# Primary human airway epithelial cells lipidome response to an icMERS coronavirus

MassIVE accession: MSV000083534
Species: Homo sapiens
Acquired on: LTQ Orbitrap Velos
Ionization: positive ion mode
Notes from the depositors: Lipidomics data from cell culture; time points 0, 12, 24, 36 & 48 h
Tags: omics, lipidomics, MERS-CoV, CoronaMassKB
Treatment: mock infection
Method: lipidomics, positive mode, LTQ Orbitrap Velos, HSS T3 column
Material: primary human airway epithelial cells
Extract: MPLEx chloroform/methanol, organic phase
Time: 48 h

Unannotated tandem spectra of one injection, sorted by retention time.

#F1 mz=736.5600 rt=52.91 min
peak_mz | norm. int.
184.040 | 100
184.997 | 51
186.020 | 48
187.012 | 11
595.552 | 14
677.579 | 6
693.586 | 17

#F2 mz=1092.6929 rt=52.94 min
peak_mz | norm. int.
930.845 | 100
931.837 | 51

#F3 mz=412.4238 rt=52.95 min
peak_mz | norm. int.
301.286 | 22
313.297 | 4
325.318 | 5
342.375 | 4
366.431 | 15
368.248 | 6
369.322 | 6
370.418 | 7
384.471 | 5
393.852 | 4
394.467 | 100
395.482 | 63
396.368 | 5

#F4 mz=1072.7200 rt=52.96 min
peak_mz | norm. int.
566.771 | 11
567.692 | 13
568.776 | 16
584.706 | 62
585.706 | 97
586.699 | 100
747.062 | 7
747.813 | 17
748.806 | 33
909.118 | 10
909.890 | 23
910.825 | 69
911.895 | 6
1054.863 | 20

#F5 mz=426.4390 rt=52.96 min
peak_mz | norm. int.
100.075 | 10
111.044 | 11
128.070 | 30
152.803 | 7
236.752 | 7
239.266 | 7
240.781 | 7
241.094 | 7
260.929 | 8
265.978 | 7
274.172 | 6
294.947 | 7
327.150 | 7
364.700 | 6
386.327 | 7
396.420 | 9
408.418 | 100
415.200 | 7

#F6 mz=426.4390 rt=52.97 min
peak_mz | norm. int.
128.072 | 6
366.400 | 7
380.389 | 5
384.152 | 7
385.093 | 5
408.452 | 100
409.376 | 48

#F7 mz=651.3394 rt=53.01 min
peak_mz | norm. int.
277.275 | 9
295.266 | 77
321.985 | 38
632.959 | 8
634.309 | 100

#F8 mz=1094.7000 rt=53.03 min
peak_mz | norm. int.
527.156 | 1
930.648 | 3
931.650 | 18
932.653 | 9
1094.705 | 100

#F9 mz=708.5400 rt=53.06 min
peak_mz | norm. int.
184.073 | 100
185.076 | 27
186.077 | 12

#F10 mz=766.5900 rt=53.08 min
peak_mz | norm. int.
184.055 | 100
583.563 | 16
625.697 | 24
707.581 | 69
748.714 | 23
749.641 | 8

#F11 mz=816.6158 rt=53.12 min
peak_mz | norm. int.
184.044 | 10
629.659 | 10
630.677 | 15
631.657 | 100
632.606 | 4
731.634 | 4
756.810 | 8
757.643 | 18
758.786 | 9
798.723 | 27
799.735 | 8

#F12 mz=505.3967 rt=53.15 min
peak_mz | norm. int.
123.070 | 5
239.069 | 4
445.433 | 5
446.432 | 7
447.471 | 9
449.448 | 14
459.560 | 7
475.665 | 5
477.659 | 6
487.516 | 100
488.458 | 17
496.978 | 9

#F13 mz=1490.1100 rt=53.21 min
peak_mz | norm. int.
732.663 | 99
733.608 | 5
746.662 | 16
758.007 | 8
758.680 | 100
772.681 | 15
915.721 | 6
941.759 | 6
1431.342 | 6

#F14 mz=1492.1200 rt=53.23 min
peak_mz | norm. int.
732.752 | 82
733.706 | 85
734.701 | 19
746.718 | 11
747.730 | 13
758.730 | 80
759.706 | 100
760.672 | 25
772.726 | 11
773.729 | 14
915.734 | 5
916.744 | 5
941.820 | 4
942.821 | 6
1432.239 | 7
1433.285 | 4

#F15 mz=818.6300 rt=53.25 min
peak_mz | norm. int.
184.095 | 13
518.268 | 12
547.218 | 5
564.292 | 5
578.048 | 6
619.609 | 4
631.565 | 14
632.972 | 5
633.687 | 37
634.623 | 5
635.595 | 10
648.485 | 5
677.594 | 11
731.717 | 8
732.628 | 10
733.625 | 100
754.656 | 10
758.519 | 16
759.684 | 31
760.775 | 23
786.915 | 9
800.166 | 11
800.784 | 50
801.757 | 19

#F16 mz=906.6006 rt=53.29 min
peak_mz | norm. int.
286.997 | 95
341.053 | 39
416.162 | 17
429.114 | 20
504.520 | 11
577.465 | 11
601.701 | 19
627.803 | 22
640.856 | 18
721.620 | 12
732.801 | 23
758.730 | 27
761.789 | 18
772.657 | 13
787.144 | 14
788.785 | 18
818.954 | 14
830.962 | 15
833.238 | 13
848.787 | 89
857.982 | 34
872.255 | 24
875.005 | 21
886.001 | 14
887.742 | 17
888.983 | 100
889.915 | 72
897.542 | 28

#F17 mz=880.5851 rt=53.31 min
peak_mz | norm. int.
306.040 | 25
476.275 | 13
477.072 | 9
504.454 | 11
555.277 | 9
556.597 | 9
598.403 | 29
620.674 | 11
624.738 | 9
707.704 | 11
732.839 | 20
756.822 | 13
758.846 | 20
778.712 | 8
787.675 | 11
793.769 | 10
794.793 | 9
798.755 | 9
804.936 | 15
806.015 | 10
820.736 | 100
821.850 | 22
822.725 | 17
837.781 | 9
845.613 | 16
849.670 | 10
862.800 | 69
863.835 | 22

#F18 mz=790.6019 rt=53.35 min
peak_mz | norm. int.
603.599 | 9
604.711 | 11
605.680 | 75
732.647 | 100

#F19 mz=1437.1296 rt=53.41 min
peak_mz | norm. int.
705.757 | 62
732.685 | 100
746.675 | 8
915.749 | 94

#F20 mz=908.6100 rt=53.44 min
peak_mz | norm. int.
233.083 | 26
283.324 | 33
340.323 | 82
341.934 | 28
360.136 | 51
366.305 | 28
430.194 | 33
584.698 | 79
603.766 | 31
628.361 | 26
648.670 | 32
723.535 | 44
732.785 | 35
745.631 | 26
758.670 | 31
803.622 | 34
808.809 | 32
814.638 | 25
821.810 | 25
832.897 | 28
848.785 | 32
849.705 | 25
868.055 | 36
873.908 | 45
890.053 | 29
890.976 | 100
891.889 | 74
899.573 | 47

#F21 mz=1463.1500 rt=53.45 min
peak_mz | norm. int.
704.543 | 4
705.692 | 54
719.577 | 4
732.654 | 87
746.682 | 15
758.682 | 97
759.661 | 5
772.757 | 11
915.818 | 4
941.752 | 100
942.809 | 5
1405.302 | 4

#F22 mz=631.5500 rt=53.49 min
peak_mz | norm. int.
145.146 | 13
146.137 | 13
147.160 | 14
163.110 | 13
175.113 | 19
176.133 | 12
178.165 | 25
187.202 | 12
189.175 | 24
262.269 | 12
267.252 | 22
268.330 | 30
269.293 | 17
271.316 | 38
272.322 | 55
273.263 | 18
290.281 | 28
310.367 | 14
341.397 | 42
342.388 | 88
345.351 | 53
346.336 | 100
347.328 | 76
539.737 | 15
556.708 | 13
557.654 | 27
575.691 | 26
613.771 | 27

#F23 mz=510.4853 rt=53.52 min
peak_mz | norm. int.
104.107 | 18
104.895 | 9
177.162 | 10
178.933 | 10
184.073 | 100
214.220 | 9
219.954 | 8
234.239 | 8
264.267 | 39
293.176 | 7
300.189 | 8
335.729 | 8

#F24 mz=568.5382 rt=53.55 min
peak_mz | norm. int.
97.910 | 11
184.073 | 27
210.001 | 14
228.220 | 13
256.227 | 35
264.267 | 18
283.949 | 13
296.329 | 21
322.066 | 11
340.356 | 100
341.359 | 59
352.391 | 44

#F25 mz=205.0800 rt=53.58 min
peak_mz | norm. int.
104.056 | 10
107.046 | 9
123.137 | 12
135.122 | 19
144.132 | 9
148.019 | 12
149.015 | 100
162.990 | 56
163.961 | 33
187.195 | 13
188.202 | 19

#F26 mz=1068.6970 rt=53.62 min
peak_mz | norm. int.
564.610 | 20
582.602 | 5
888.777 | 12
906.751 | 7
1050.840 | 100

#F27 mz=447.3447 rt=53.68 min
peak_mz | norm. int.
85.078 | 18
99.110 | 15
141.094 | 61
149.002 | 6
289.137 | 100
307.150 | 28
429.441 | 5
431.149 | 26

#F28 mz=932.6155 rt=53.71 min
peak_mz | norm. int.
217.143 | 12
286.989 | 100
332.091 | 11
364.367 | 12
502.426 | 12
529.393 | 14
582.200 | 12
672.924 | 21
702.965 | 17
732.808 | 26
733.849 | 37
754.751 | 14
758.767 | 57
759.662 | 28
791.729 | 16
806.526 | 16
829.096 | 13
829.779 | 11
847.636 | 11
848.697 | 11
856.811 | 22
872.950 | 40
874.118 | 12
874.782 | 33
897.856 | 19
914.415 | 39
915.092 | 60
915.860 | 43

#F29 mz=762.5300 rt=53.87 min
peak_mz | norm. int.
184.073 | 100
185.076 | 18
186.077 | 17

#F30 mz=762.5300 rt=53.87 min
peak_mz | norm. int.
184.046 | 100
185.001 | 25
185.998 | 23
187.020 | 5
577.621 | 74
621.650 | 8
719.629 | 7

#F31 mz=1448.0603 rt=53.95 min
peak_mz | norm. int.
644.671 | 6
690.656 | 31
704.718 | 6
714.760 | 32
715.738 | 27
716.753 | 64
730.832 | 6
732.743 | 59
733.885 | 51
746.972 | 6
748.953 | 5
758.783 | 100
759.568 | 12
815.521 | 5
886.771 | 4
913.867 | 4
915.799 | 11
941.870 | 10
1417.244 | 5

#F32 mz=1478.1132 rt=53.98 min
peak_mz | norm. int.
720.647 | 86
734.706 | 11
758.713 | 100
772.704 | 13
903.760 | 5
941.820 | 6
1419.277 | 6

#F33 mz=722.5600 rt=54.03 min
peak_mz | norm. int.
184.055 | 100
185.031 | 22
185.981 | 4
597.611 | 19
598.582 | 17

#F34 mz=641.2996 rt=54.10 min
peak_mz | norm. int.
267.260 | 64
340.040 | 24
624.273 | 100

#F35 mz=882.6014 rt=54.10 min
peak_mz | norm. int.
216.229 | 5
308.251 | 20
476.505 | 7
478.656 | 7
504.514 | 6
546.394 | 9
570.256 | 7
601.520 | 11
602.526 | 18
603.178 | 8
626.454 | 22
628.434 | 13
629.785 | 5
654.533 | 6
677.774 | 9
679.878 | 9
697.742 | 19
704.634 | 10
751.023 | 7
754.725 | 6
755.697 | 5
784.696 | 9
797.527 | 6
822.681 | 100
823.766 | 25
824.825 | 13
826.784 | 7
864.984 | 35

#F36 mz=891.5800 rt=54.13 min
peak_mz | norm. int.
631.751 | 11
758.719 | 7
759.722 | 33
760.698 | 100

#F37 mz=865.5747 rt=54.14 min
peak_mz | norm. int.
473.573 | 5
583.394 | 9
605.694 | 11
680.687 | 14
720.705 | 9
732.697 | 7
733.740 | 32
734.668 | 100
735.323 | 6
747.618 | 6
780.704 | 8
789.919 | 5
806.692 | 8
807.657 | 5
830.087 | 5
830.738 | 8
847.793 | 30
848.644 | 7

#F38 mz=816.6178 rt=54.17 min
peak_mz | norm. int.
629.909 | 18
630.739 | 15
631.719 | 100
718.800 | 4
758.705 | 80
759.586 | 4
798.705 | 9
799.492 | 5

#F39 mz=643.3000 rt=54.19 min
peak_mz | norm. int.
267.252 | 32
268.267 | 16
269.277 | 13
340.072 | 10
341.102 | 5
342.029 | 17
624.547 | 4
626.177 | 100

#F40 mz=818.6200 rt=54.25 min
peak_mz | norm. int.
183.982 | 100
605.821 | 5
631.734 | 7
633.668 | 29
634.941 | 5
635.881 | 5
706.252 | 4
758.684 | 15
759.608 | 47
760.704 | 19
789.728 | 5
800.772 | 55
801.773 | 4

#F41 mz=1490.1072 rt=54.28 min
peak_mz | norm. int.
732.618 | 90
746.650 | 13
758.668 | 100
772.682 | 15
915.708 | 7
941.754 | 7
1431.169 | 5

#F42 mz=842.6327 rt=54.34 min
peak_mz | norm. int.
184.116 | 7
655.717 | 4
656.738 | 18
657.704 | 100
658.580 | 5
782.774 | 5
783.928 | 4
784.767 | 31
824.768 | 8

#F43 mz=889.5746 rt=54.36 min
peak_mz | norm. int.
184.073 | 100
283.018 | 68
284.021 | 15
285.022 | 10
575.485 | 4
606.547 | 6
607.551 | 16
609.839 | 4
629.545 | 4
758.563 | 8

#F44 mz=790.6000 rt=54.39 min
peak_mz | norm. int.
95.085 | 4
184.073 | 100
185.076 | 9
186.077 | 5
605.540 | 22
649.516 | 13

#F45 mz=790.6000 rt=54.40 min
peak_mz | norm. int.
184.001 | 5
603.631 | 11
604.658 | 15
605.624 | 100
649.619 | 37
732.713 | 14

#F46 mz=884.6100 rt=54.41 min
peak_mz | norm. int.
482.493 | 9
546.309 | 8
549.812 | 11
603.464 | 12
605.783 | 16
628.591 | 8
690.634 | 38
691.241 | 11
698.575 | 17
699.717 | 11
703.659 | 11
708.179 | 8
740.793 | 12
743.841 | 8
760.686 | 9
766.005 | 12
797.698 | 30
809.713 | 7
824.801 | 59
825.949 | 10
826.815 | 12
840.892 | 7
848.751 | 9
849.768 | 8
854.967 | 7
866.763 | 100
867.942 | 11
870.060 | 9

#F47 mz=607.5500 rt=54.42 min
peak_mz | norm. int.
135.084 | 8
136.134 | 6
137.106 | 6
149.146 | 10
150.152 | 4
151.143 | 7
152.152 | 5
153.116 | 5
163.139 | 5
166.150 | 5
248.288 | 21
249.272 | 11
265.278 | 99
266.288 | 100
267.304 | 55
268.308 | 33
321.332 | 14
322.348 | 21
532.654 | 21
533.707 | 11
550.772 | 9
551.632 | 9
589.705 | 5

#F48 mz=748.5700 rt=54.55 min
peak_mz | norm. int.
184.092 | 100
185.063 | 25
186.086 | 9
624.630 | 10

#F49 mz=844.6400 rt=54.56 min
peak_mz | norm. int.
184.035 | 11
185.145 | 4
464.401 | 5
504.470 | 8
560.403 | 5
562.165 | 8
571.582 | 4
588.453 | 5
599.669 | 7
605.659 | 11
656.775 | 6
658.703 | 11
659.685 | 100
682.723 | 27
703.469 | 6
727.746 | 5
732.754 | 7
758.777 | 9
759.673 | 40
784.620 | 40
785.575 | 27
786.711 | 39
787.629 | 6
806.755 | 6
808.810 | 6
826.764 | 35
827.814 | 5

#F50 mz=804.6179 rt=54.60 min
peak_mz | norm. int.
184.030 | 18
605.647 | 4
619.664 | 21
621.678 | 20
662.850 | 5
745.576 | 100
746.732 | 10
786.802 | 9

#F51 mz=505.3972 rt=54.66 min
peak_mz | norm. int.
249.255 | 4
281.913 | 6
283.261 | 6
364.327 | 17
445.452 | 10
446.412 | 12
447.455 | 13
459.554 | 5
461.417 | 6
463.368 | 4
477.721 | 13
487.535 | 100
488.528 | 17
496.935 | 20
